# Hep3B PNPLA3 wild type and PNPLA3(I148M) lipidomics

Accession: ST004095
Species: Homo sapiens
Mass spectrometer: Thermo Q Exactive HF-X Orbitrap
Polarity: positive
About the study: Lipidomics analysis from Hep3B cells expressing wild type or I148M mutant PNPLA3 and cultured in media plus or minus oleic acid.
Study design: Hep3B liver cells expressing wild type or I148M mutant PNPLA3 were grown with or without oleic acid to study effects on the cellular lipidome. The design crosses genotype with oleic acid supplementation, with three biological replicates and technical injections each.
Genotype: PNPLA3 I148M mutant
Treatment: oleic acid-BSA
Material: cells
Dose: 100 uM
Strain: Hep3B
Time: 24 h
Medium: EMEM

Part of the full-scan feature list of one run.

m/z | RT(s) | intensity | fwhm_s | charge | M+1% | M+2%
790.558 | 907 | 8.5e5 | 16 | - | - | -
829.681 | 907 | 7.5e5 | 7 | 1 | 51 | -
764.639 | 907 | 6.8e5 | 12 | 1 | 73 | -
369.351 | 907 | 6.7e5 | 45 | - | - | -
595.529 | 908 | 3.7e6 | 6 | 1 | 44 | -
1228.008 | 908 | 1.5e6 | 7 | 1 | 80 | -
1130.753 | 908 | 1.4e6 | 6 | 1 | 73 | 33
686.503 | 908 | 5.3e5 | 14 | - | - | -
747.469 | 908 | 5.1e5 | 6 | - | - | -
688.587 | 909 | 4.1e6 | 6 | 1 | 60 | 17
1125.798 | 909 | 2.6e6 | 6 | 1 | 61 | 24
679.481 | 909 | 1.4e6 | 7 | - | - | -
367.321 | 909 | 1.1e6 | 9 | - | - | -
1160.802 | 909 | 8.1e5 | 6 | 1 | 57 | -
834.612 | 909 | 4.9e5 | 19 | - | - | -
680.481 | 910 | 2.1e6 | 15 | 1 | 38 | -
1254.023 | 910 | 1.1e6 | 7 | 1 | 96 | 46
1291.862 | 910 | 6.8e5 | 5 | - | - | -
676.587 | 910 | 6.7e5 | 8 | - | - | -
671.560 | 910 | 6.6e5 | 7 | 1 | 50 | -
608.148 | 910 | 5.9e5 | 5 | - | - | -
617.012 | 910 | 5.9e5 | 4 | - | - | -
1301.019 | 911 | 5.9e5 | 6 | 1 | 87 | -
638.273 | 911 | 5.1e5 | 5 | - | - | -
663.453 | 912 | 3.9e6 | 15 | 1 | 45 | 13
705.497 | 912 | 2.0e6 | 7 | 1 | 61 | -
614.484 | 912 | 2.0e6 | 313 | - | - | -
482.405 | 912 | 1.6e6 | 315 | - | - | -
711.514 | 912 | 1.3e6 | 8 | - | - | -
247.242 | 912 | 9.9e5 | 6 | - | - | -
337.469 | 912 | 8.5e5 | 5 | - | - | -
1000.901 | 912 | 8.3e5 | 52 | - | - | -
634.874 | 912 | 6.5e5 | 5 | - | - | -
302.305 | 912 | 6.1e5 | 43 | - | - | -
601.471 | 912 | 5.2e5 | 27 | - | - | -
557.445 | 912 | 5.0e5 | 86 | - | - | -
265.252 | 913 | 2.1e6 | 9 | 1 | 22 | -
633.882 | 913 | 1.6e6 | 6 | - | - | -
643.314 | 913 | 1.5e6 | 6 | - | - | -
584.473 | 913 | 1.2e6 | 271 | - | - | -
214.378 | 913 | 1.2e6 | 12 | - | - | -
341.123 | 913 | 9.2e5 | 6 | - | - | -
644.328 | 913 | 6.1e5 | 5 | - | - | -
1280.039 | 914 | 1.7e6 | 8 | 1 | 88 | 41
668.617 | 914 | 1.4e6 | 65 | - | - | -
694.597 | 914 | 1.1e6 | 8 | - | - | -
723.510 | 914 | 9.5e5 | 16 | - | - | -
689.521 | 914 | 8.0e5 | 8 | - | - | -
275.277 | 914 | 7.7e5 | 26 | - | - | -
773.484 | 914 | 5.4e5 | 10 | - | - | -
972.734 | 915 | 4.8e6 | 6 | 1 | 64 | 20
658.510 | 915 | 1.6e6 | 287 | - | - | -
704.558 | 915 | 1.2e6 | 7 | 1 | 48 | -
282.279 | 915 | 8.1e5 | 29 | - | - | -
850.631 | 915 | 7.6e5 | 8 | 1 | 58 | -
712.517 | 915 | 6.5e5 | 7 | - | - | -
483.408 | 915 | 5.6e5 | 78 | - | - | -
798.600 | 915 | 5.2e6 | 7 | 1 | 52 | 17
361.273 | 915 | 3.1e6 | 5 | 1 | 22 | -
1283.111 | 915 | 2.9e6 | 5 | 1 | 89 | 52
287.237 | 915 | 1.3e6 | 6 | 1 | 25 | -
627.533 | 915 | 1.3e6 | 5 | 1 | 47 | -
269.226 | 915 | 9.3e5 | 5 | - | - | -
867.666 | 915 | 8.8e5 | 32 | - | - | -
630.618 | 915 | 5.3e5 | 6 | - | - | -
683.501 | 916 | 7.6e6 | 6 | 1 | 45 | 14
1288.065 | 916 | 5.3e6 | 5 | 1 | 78 | 39
836.615 | 916 | 1.6e6 | 9 | - | - | -
826.625 | 916 | 9.8e5 | 7 | - | - | -
311.258 | 916 | 6.8e5 | 7 | - | - | -
1304.038 | 916 | 6.7e5 | 4 | 1 | 52 | -
713.655 | 916 | 5.6e5 | 59 | - | - | -
730.574 | 917 | 3.3e6 | 7 | 1 | 49 | 8
803.635 | 917 | 2.8e6 | 36 | - | - | -
274.274 | 917 | 2.7e6 | 64 | - | - | -
846.637 | 917 | 2.2e6 | 21 | 1 | 66 | -
552.571 | 917 | 1.2e6 | 5 | 1 | 46 | -
1312.064 | 917 | 9.2e5 | 4 | 1 | 71 | 39
807.608 | 917 | 6.2e5 | 5 | - | - | -
512.300 | 917 | 5.0e5 | 25 | - | - | -
774.657 | 918 | 3.4e6 | 20 | - | - | -
826.680 | 918 | 1.8e6 | 7 | 1 | 63 | -
828.647 | 918 | 1.5e6 | 19 | 1 | 55 | -
866.663 | 918 | 1.4e6 | 37 | - | - | -
537.535 | 918 | 1.0e6 | 74 | - | - | -
808.666 | 918 | 8.6e5 | 5 | 1 | 51 | 20
463.448 | 918 | 6.4e5 | 6 | - | - | -
825.688 | 919 | 1.3e6 | 19 | - | - | -
217.105 | 919 | 6.6e5 | 34 | - | - | -
693.543 | 920 | 1.5e6 | 6 | 1 | 50 | 13
892.679 | 920 | 6.1e5 | 15 | - | - | -
709.518 | 921 | 7.0e5 | 6 | 1 | 43 | -
777.619 | 922 | 9.2e5 | 26 | - | - | -
775.660 | 922 | 9.2e5 | 19 | - | - | -
804.638 | 922 | 7.1e5 | 29 | - | - | -
1468.923 | 922 | 5.7e5 | 7 | 1 | 93 | 37
587.549 | 922 | 5.0e5 | 21 | 1 | 40 | -
773.654 | 923 | 6.5e6 | 21 | - | - | -
723.601 | 923 | 4.6e6 | 28 | 1 | 48 | -
746.660 | 923 | 2.6e6 | 25 | - | - | -
1485.951 | 923 | 7.6e5 | 7 | 1 | 94 | 44
749.606 | 924 | 8.4e5 | 6 | 1 | 47 | -
744.648 | 924 | 6.0e5 | 7 | - | - | -
685.517 | 925 | 1.1e6 | 9 | 1 | 55 | -
669.543 | 927 | 3.2e6 | 9 | 1 | 42 | 9
1005.856 | 927 | 1.2e6 | 31 | - | - | -
780.590 | 928 | 6.1e6 | 7 | 1 | 48 | 11
664.587 | 928 | 2.7e6 | 9 | - | - | -
946.718 | 928 | 1.2e6 | 7 | 1 | 59 | -
1134.787 | 928 | 2.5e6 | 7 | 1 | 65 | 51
810.599 | 928 | 1.7e6 | 18 | - | - | -
1282.872 | 928 | 5.7e5 | 6 | 1 | 72 | -
642.579 | 929 | 6.9e6 | 7 | 1 | 43 | 11
620.597 | 929 | 6.1e6 | 7 | 1 | 47 | 9
602.587 | 929 | 5.6e6 | 7 | 1 | 44 | 9
1265.845 | 929 | 2.6e6 | 7 | 1 | 79 | 29
772.620 | 929 | 2.4e6 | 26 | - | - | -
664.635 | 929 | 1.9e6 | 6 | - | - | -
1325.866 | 929 | 7.3e5 | 7 | 1 | 90 | 40
658.553 | 929 | 7.1e5 | 6 | 1 | 44 | -
1287.828 | 929 | 5.2e5 | 7 | 1 | 88 | 34
634.613 | 930 | 1.3e6 | 6 | 1 | 52 | -
1027.912 | 930 | 1.3e6 | 25 | - | - | -
806.607 | 930 | 1.0e6 | 7 | - | - | -
725.687 | 930 | 8.6e5 | 25 | - | - | -
656.595 | 930 | 8.4e5 | 6 | - | - | -
850.628 | 930 | 5.3e5 | 6 | 1 | 57 | -
578.587 | 932 | 2.3e6 | 6 | 1 | 54 | -
600.570 | 932 | 5.3e5 | 6 | 1 | 44 | -
616.564 | 933 | 2.6e6 | 7 | 1 | 38 | 10
577.574 | 933 | 1.2e6 | 8 | - | - | -
271.151 | 933 | 1.1e6 | 23 | - | - | -
747.662 | 933 | 6.8e5 | 27 | - | - | -
638.619 | 933 | 6.3e5 | 8 | 1 | 37 | -
594.582 | 934 | 3.2e6 | 7 | 1 | 36 | -
933.270 | 934 | 1.9e6 | 8 | - | - | -
934.270 | 934 | 1.8e6 | 8 | - | - | -
935.269 | 934 | 1.8e6 | 8 | 1 | 45 | -
760.693 | 934 | 6.6e5 | 24 | 1 | 56 | -
631.527 | 935 | 6.0e5 | 7 | 1 | 63 | -
902.817 | 937 | 2.2e6 | 5 | 1 | 60 | -
876.801 | 937 | 1.5e6 | 6 | - | - | -
647.459 | 937 | 1.4e6 | 11 | 1 | 44 | -
1006.860 | 937 | 9.4e5 | 31 | 1 | 39 | -
664.587 | 938 | 2.1e6 | 7 | - | - | -
1054.707 | 938 | 9.4e5 | 7 | 1 | 62 | 35
670.548 | 938 | 8.1e5 | 7 | - | - | -
685.518 | 938 | 6.8e5 | 6 | - | - | -
1148.802 | 938 | 6.2e5 | 6 | 1 | 84 | -
669.629 | 939 | 5.1e6 | 11 | 1 | 54 | 16
874.631 | 939 | 3.9e6 | 7 | 1 | 62 | 23
713.665 | 939 | 1.6e6 | 10 | 1 | 41 | -
742.682 | 939 | 5.5e5 | 9 | - | - | -
1110.785 | 939 | 5.0e5 | 4 | - | - | -
1314.201 | 940 | 4.4e6 | 5 | 1 | 92 | -
686.656 | 940 | 4.2e6 | 11 | 1 | 53 | -
684.569 | 940 | 3.5e6 | 7 | 1 | 45 | 15
649.660 | 940 | 2.1e6 | 12 | 1 | 45 | -
610.591 | 940 | 1.7e6 | 5 | 1 | 40 | -
972.734 | 940 | 8.3e5 | 7 | 1 | 63 | -
704.665 | 940 | 6.3e5 | 5 | - | - | -
822.636 | 940 | 2.3e6 | 15 | 1 | 62 | -
526.431 | 940 | 2.0e6 | 343 | - | - | -
1292.219 | 940 | 1.1e6 | 4 | 1 | 91 | -
771.638 | 940 | 1.0e6 | 7 | - | - | -
652.622 | 940 | 8.2e5 | 7 | 1 | 51 | -
262.253 | 940 | 7.5e5 | 5 | - | - | -
1262.169 | 940 | 5.1e5 | 5 | 1 | 68 | -
848.652 | 941 | 6.8e6 | 15 | 1 | 53 | -
792.671 | 941 | 6.0e6 | 5 | 1 | 53 | 15
773.623 | 941 | 7.6e5 | 15 | - | - | -
729.689 | 941 | 6.8e5 | 10 | - | - | -
821.649 | 941 | 6.8e5 | 15 | - | - | -
730.690 | 941 | 6.3e5 | 12 | - | - | -
576.571 | 942 | 3.3e6 | 6 | 1 | 36 | -
594.582 | 942 | 3.1e6 | 5 | 1 | 39 | -
616.564 | 942 | 1.8e6 | 6 | 1 | 44 | -
1481.273 | 942 | 1.1e6 | 5 | 1 | 75 | 53
692.613 | 942 | 5.4e5 | 21 | - | - | -
820.508 | 943 | 1.8e6 | 6 | - | - | -
806.940 | 943 | 1.8e6 | 18 | 1 | 56 | -
821.526 | 943 | 8.5e5 | 10 | - | - | -
1645.337 | 943 | 5.7e5 | 4 | 1 | 133 | 70
571.461 | 944 | 7.8e5 | 81 | - | - | -
1242.005 | 944 | 6.1e5 | 6 | 2 | 129 | -
748.621 | 945 | 5.5e6 | 20 | 1 | 54 | 15
1626.362 | 945 | 1.7e6 | 6 | 1 | 103 | 65
556.442 | 945 | 1.3e6 | 317 | - | - | -
819.693 | 945 | 1.2e6 | 12 | 1 | 54 | -
836.169 | 945 | 9.9e5 | 12 | - | - | -
897.635 | 945 | 9.5e5 | 11 | - | - | -
833.159 | 945 | 9.3e5 | 7 | - | - | -
1648.343 | 945 | 8.4e5 | 6 | 1 | 90 | 56
688.663 | 945 | 8.1e5 | 12 | - | - | -
853.643 | 945 | 8.0e5 | 10 | 1 | 37 | -
971.640 | 945 | 6.9e5 | 16 | 1 | 75 | -
814.116 | 945 | 6.7e5 | 8 | 1 | 53 | -
446.833 | 945 | 5.7e5 | 12 | 2 | 87 | -
814.570 | 945 | 5.2e5 | 8 | - | - | -
203.423 | 945 | 5.1e5 | 15 | - | - | -
870.632 | 945 | 5.0e5 | 13 | - | - | -
813.274 | 945 | 4.9e5 | 8 | - | - | -
774.637 | 946 | 2.9e6 | 24 | 1 | 51 | -
426.319 | 946 | 9.0e5 | 14 | - | - | -
203.417 | 946 | 8.9e5 | 16 | - | - | -
1588.280 | 946 | 5.5e5 | 8 | 1 | 63 | -
813.247 | 946 | 5.4e5 | 13 | 1 | 57 | -
814.098 | 946 | 4.9e5 | 19 | - | - | -
813.755 | 947 | 2.3e6 | 11 | 1 | 58 | -
903.652 | 947 | 1.4e6 | 14 | 1 | 71 | -
857.720 | 947 | 1.0e6 | 8 | 1 | 56 | -
916.677 | 948 | 9.4e5 | 16 | 1 | 65 | -
230.124 | 948 | 5.6e5 | 262 | - | - | -
770.603 | 948 | 5.3e5 | 13 | - | - | -
898.640 | 948 | 4.9e5 | 14 | - | - | -
822.597 | 949 | 3.1e6 | 8 | 1 | 50 | -
1613.291 | 949 | 1.6e6 | 7 | 1 | 101 | 60
939.847 | 949 | 1.4e6 | 8 | 1 | 58 | -
633.580 | 949 | 1.2e6 | 9 | 1 | 50 | -
796.583 | 949 | 1.1e6 | 11 | 1 | 53 | -
795.673 | 949 | 1.0e6 | 17 | - | - | -
813.543 | 949 | 7.3e5 | 16 | 3 | 79 | -
1587.278 | 949 | 7.2e5 | 9 | - | - | -
659.596 | 949 | 2.8e6 | 7 | 1 | 41 | 9
214.378 | 949 | 8.7e5 | 14 | - | - | -
426.821 | 949 | 5.9e5 | 12 | - | - | -
1139.813 | 950 | 6.4e5 | 7 | 1 | 83 | -
1355.878 | 950 | 6.3e5 | 5 | - | - | -
1600.226 | 950 | 5.4e5 | 4 | - | - | -
1471.222 | 950 | 5.1e5 | 5 | - | - | -
1122.787 | 951 | 3.5e6 | 6 | 1 | 64 | 32
628.602 | 951 | 3.0e6 | 6 | - | - | -
848.615 | 951 | 2.8e6 | 7 | 1 | 55 | -
668.592 | 951 | 2.5e6 | 6 | - | - | -
690.650 | 951 | 6.8e5 | 5 | - | - | -
1144.769 | 951 | 5.8e5 | 8 | 1 | 72 | -
313.273 | 951 | 5.1e5 | 7 | - | - | -
664.587 | 952 | 3.1e6 | 6 | - | - | -
664.635 | 952 | 1.6e6 | 5 | - | - | -
658.552 | 952 | 1.4e6 | 6 | 1 | 27 | -
1365.896 | 952 | 8.6e5 | 6 | 1 | 118 | -
1382.926 | 952 | 6.8e5 | 5 | 1 | 68 | -
647.560 | 952 | 5.2e5 | 7 | 1 | 60 | -
784.666 | 953 | 7.1e6 | 5 | 1 | 48 | 12
690.603 | 953 | 3.3e6 | 6 | 1 | 53 | -
872.640 | 953 | 3.0e6 | 13 | 1 | 52 | -
806.648 | 953 | 2.8e6 | 5 | 1 | 49 | 12
669.543 | 953 | 2.6e6 | 5 | 1 | 44 | 9
695.559 | 953 | 1.9e6 | 5 | 1 | 48 | -
685.516 | 953 | 1.2e6 | 5 | 1 | 55 | -
652.588 | 953 | 1.1e6 | 7 | 1 | 52 | -
626.571 | 953 | 1.1e6 | 7 | 1 | 42 | -
657.543 | 953 | 9.6e5 | 8 | - | - | -
673.578 | 953 | 5.5e5 | 6 | - | - | -
766.655 | 954 | 2.0e6 | 6 | 1 | 66 | 18
631.527 | 954 | 1.5e6 | 6 | 1 | 38 | -
748.584 | 954 | 9.6e5 | 9 | 1 | 56 | -
711.532 | 954 | 9.6e5 | 5 | 1 | 49 | -
827.633 | 955 | 1.1e6 | 7 | - | - | -
1178.813 | 955 | 7.6e5 | 5 | 1 | 70 | -
339.289 | 955 | 7.5e5 | 8 | - | - | -
783.571 | 955 | 5.8e5 | 35 | - | - | -
647.501 | 955 | 5.2e5 | 6 | - | - | -
214.381 | 955 | 5.0e5 | 11 | - | - | -
737.547 | 956 | 1.8e6 | 6 | 1 | 56 | -
417.336 | 956 | 5.8e5 | 5 | - | - | -
716.618 | 957 | 7.4e6 | 6 | 1 | 58 | 10
721.574 | 957 | 4.2e6 | 5 | 1 | 50 | -
688.520 | 957 | 8.1e5 | 196 | - | - | -
824.652 | 958 | 4.0e6 | 19 | 1 | 45 | -
838.629 | 958 | 2.3e6 | 22 | - | - | -
709.612 | 958 | 6.1e5 | 12 | - | - | -
864.646 | 960 | 1.9e6 | 16 | 1 | 54 | -
876.646 | 960 | 1.4e6 | 7 | 1 | 65 | 32
839.634 | 960 | 1.1e6 | 20 | - | - | -
839.700 | 961 | 6.2e6 | 17 | 1 | 56 | 16
809.651 | 961 | 5.9e6 | 14 | 1 | 47 | 17
850.669 | 962 | 3.3e6 | 23 | - | - | -
852.679 | 962 | 6.7e5 | 17 | - | - | -
861.685 | 962 | 5.6e5 | 11 | - | - | -
1356.909 | 967 | 3.1e6 | 6 | 1 | 76 | 37
672.568 | 967 | 8.5e5 | 5 | 1 | 45 | -
869.681 | 967 | 8.5e5 | 34 | - | - | -
634.613 | 967 | 6.9e6 | 6 | 1 | 52 | 13
616.603 | 967 | 6.2e6 | 6 | 1 | 48 | 11
1339.883 | 967 | 5.1e6 | 5 | 1 | 75 | 34
593.598 | 967 | 4.3e6 | 12 | 1 | 46 | -
678.650 | 967 | 2.3e6 | 5 | 1 | 45 | -
851.673 | 967 | 1.9e6 | 21 | - | - | -
1361.865 | 967 | 1.5e6 | 6 | 1 | 96 | 42
615.580 | 967 | 1.0e6 | 11 | - | - | -
846.625 | 968 | 1.9e6 | 17 | 1 | 66 | -
892.679 | 968 | 1.8e6 | 17 | 1 | 61 | 19
960.735 | 968 | 5.5e5 | 7 | 1 | 67 | -
790.631 | 969 | 5.3e6 | 20 | 1 | 47 | 14
868.678 | 969 | 1.5e6 | 33 | - | - | -
832.664 | 969 | 1.3e6 | 5 | 1 | 41 | -
646.612 | 969 | 7.0e5 | 5 | - | - | -
664.622 | 969 | 6.2e5 | 5 | - | - | -
812.698 | 969 | 5.0e5 | 4 | - | - | -
1152.798 | 970 | 1.8e6 | 5 | 1 | 72 | 27
810.683 | 970 | 1.3e6 | 5 | 1 | 51 | -
716.620 | 970 | 5.5e5 | 7 | - | - | -
598.592 | 971 | 7.1e5 | 7 | 1 | 41 | -
638.584 | 971 | 5.6e5 | 4 | - | - | -
1162.819 | 972 | 2.7e6 | 6 | 1 | 71 | 28
690.603 | 972 | 9.8e5 | 6 | 1 | 66 | 21
695.558 | 972 | 8.6e5 | 6 | 1 | 59 | -
1179.846 | 972 | 6.3e5 | 6 | 1 | 77 | -
1184.800 | 973 | 5.6e5 | 6 | 1 | 67 | -
729.660 | 974 | 2.7e6 | 34 | 1 | 44 | 11
742.634 | 974 | 8.9e5 | 6 | - | - | -
743.639 | 974 | 7.6e5 | 10 | 1 | 34 | -
648.628 | 975 | 1.1e6 | 6 | 1 | 49 | -
669.543 | 975 | 9.2e5 | 5 | 1 | 61 | -
664.587 | 975 | 7.9e5 | 5 | - | - | -
670.609 | 975 | 5.3e5 | 4 | 1 | 61 | -
739.571 | 975 | 6.4e5 | 28 | - | - | -
1027.912 | 976 | 1.3e6 | 31 | - | - | -
797.626 | 977 | 3.1e6 | 12 | 1 | 57 | 19
707.491 | 977 | 7.6e5 | 32 | - | - | -
792.672 | 978 | 4.3e6 | 12 | 1 | 71 | 26
813.597 | 978 | 9.6e5 | 10 | - | - | -
766.655 | 979 | 2.9e6 | 9 | 1 | 47 | 13
819.685 | 979 | 1.6e6 | 10 | 1 | 53 | 19
630.579 | 979 | 1.3e6 | 10 | 1 | 44 | -
837.679 | 979 | 1.1e6 | 15 | 1 | 51 | -
493.388 | 979 | 7.0e5 | 14 | - | - | -
660.629 | 979 | 5.4e5 | 7 | 1 | 46 | -
682.612 | 979 | 5.3e5 | 8 | - | - | -
981.279 | 980 | 6.1e6 | 6 | 1 | 90 | 53
980.278 | 980 | 6.1e6 | 6 | - | - | -
771.610 | 980 | 1.8e6 | 9 | 1 | 54 | 17
590.587 | 980 | 1.5e6 | 10 | - | - | -
1028.917 | 980 | 9.8e5 | 34 | - | - | -
1007.289 | 980 | 7.8e5 | 6 | 1 | 91 | 99
508.545 | 981 | 1.0e6 | 6 | 1 | 46 | -
857.684 | 981 | 5.3e5 | 13 | 1 | 62 | -
572.576 | 983 | 5.4e5 | 6 | - | - | -
608.597 | 984 | 1.3e6 | 11 | 1 | 62 | -
591.590 | 984 | 7.4e5 | 8 | 1 | 26 | -
986.885 | 984 | 6.9e5 | 47 | - | - | -
939.848 | 985 | 3.8e6 | 7 | 1 | 73 | 26
990.744 | 985 | 9.3e5 | 8 | 1 | 61 | -
956.875 | 985 | 7.7e5 | 7 | 1 | 76 | -
661.517 | 985 | 5.2e6 | 5 | 1 | 39 | 13
1268.096 | 985 | 4.6e6 | 5 | 1 | 85 | 39
852.645 | 985 | 2.5e6 | 5 | 1 | 58 | 22
815.636 | 985 | 1.6e6 | 10 | - | - | -
1263.140 | 985 | 8.6e5 | 10 | 1 | 91 | -
1177.829 | 985 | 8.0e5 | 5 | 1 | 69 | -
623.561 | 985 | 7.0e5 | 5 | - | - | -
919.879 | 985 | 6.4e5 | 8 | 1 | 87 | -
1284.069 | 985 | 5.2e5 | 11 | - | - | -
605.550 | 986 | 5.8e6 | 5 | 1 | 47 | 14
313.273 | 986 | 5.7e6 | 5 | 1 | 19 | -
1294.112 | 987 | 7.5e6 | 5 | 1 | 91 | 43
827.700 | 987 | 7.0e6 | 13 | 1 | 54 | 16
1153.829 | 987 | 6.5e6 | 5 | 1 | 69 | 27
1158.785 | 987 | 3.3e6 | 6 | 1 | 66 | 26
632.633 | 987 | 2.1e6 | 5 | 1 | 43 | -
699.603 | 987 | 2.0e6 | 167 | - | - | -
1289.156 | 987 | 1.9e6 | 5 | 1 | 94 | 49
1118.792 | 987 | 1.8e6 | 5 | 1 | 73 | 23
832.621 | 987 | 1.7e6 | 6 | 1 | 53 | 25
684.612 | 987 | 1.4e6 | 137 | - | - | -
841.715 | 987 | 1.3e6 | 12 | 1 | 65 | 27
1310.087 | 987 | 8.2e5 | 5 | 1 | 76 | 62
1000.764 | 987 | 5.8e5 | 6 | 1 | 87 | -
330.264 | 987 | 5.7e5 | 11 | - | - | -
214.379 | 987 | 5.6e5 | 20 | - | - | -
1315.172 | 988 | 3.3e6 | 4 | 1 | 81 | 34
649.576 | 988 | 2.7e6 | 5 | 1 | 49 | 14
716.619 | 988 | 1.0e6 | 10 | - | - | -
1336.102 | 988 | 9.2e5 | 5 | 1 | 107 | -
672.525 | 988 | 9.0e5 | 235 | 1 | 36 | -
862.630 | 988 | 8.0e5 | 5 | 1 | 50 | -
739.544 | 988 | 5.8e5 | 5 | - | - | -
648.628 | 989 | 1.8e6 | 6 | 1 | 52 | -
693.614 | 989 | 1.3e6 | 5 | 1 | 40 | -
722.629 | 989 | 7.6e5 | 5 | 1 | 38 | -
703.654 | 989 | 7.4e5 | 66 | - | - | -
630.618 | 990 | 1.4e6 | 6 | 1 | 54 | -
670.607 | 990 | 6.3e5 | 5 | - | - | -
1305.165 | 990 | 5.0e5 | 4 | - | - | -
634.613 | 991 | 5.9e6 | 5 | 1 | 47 | 18
616.603 | 991 | 4.7e6 | 5 | 1 | 49 | 12
614.572 | 991 | 3.8e6 | 5 | 1 | 42 | 8
798.681 | 991 | 3.7e6 | 5 | 1 | 50 | 14
579.534 | 991 | 1.9e6 | 5 | 1 | 34 | -
780.671 | 991 | 1.0e6 | 5 | 1 | 47 | -
341.305 | 992 | 5.3e6 | 5 | 1 | 25 | -
619.527 | 992 | 3.8e6 | 5 | 1 | 39 | 9
1242.081 | 992 | 2.5e6 | 5 | 1 | 83 | 38
656.595 | 992 | 2.5e6 | 5 | - | - | -
635.501 | 992 | 1.1e6 | 5 | 1 | 38 | -
1216.063 | 992 | 8.3e5 | 5 | 1 | 106 | -
820.661 | 992 | 6.7e5 | 6 | 1 | 65 | -
678.650 | 992 | 6.4e5 | 5 | - | - | -
661.517 | 993 | 4.3e6 | 5 | - | - | -
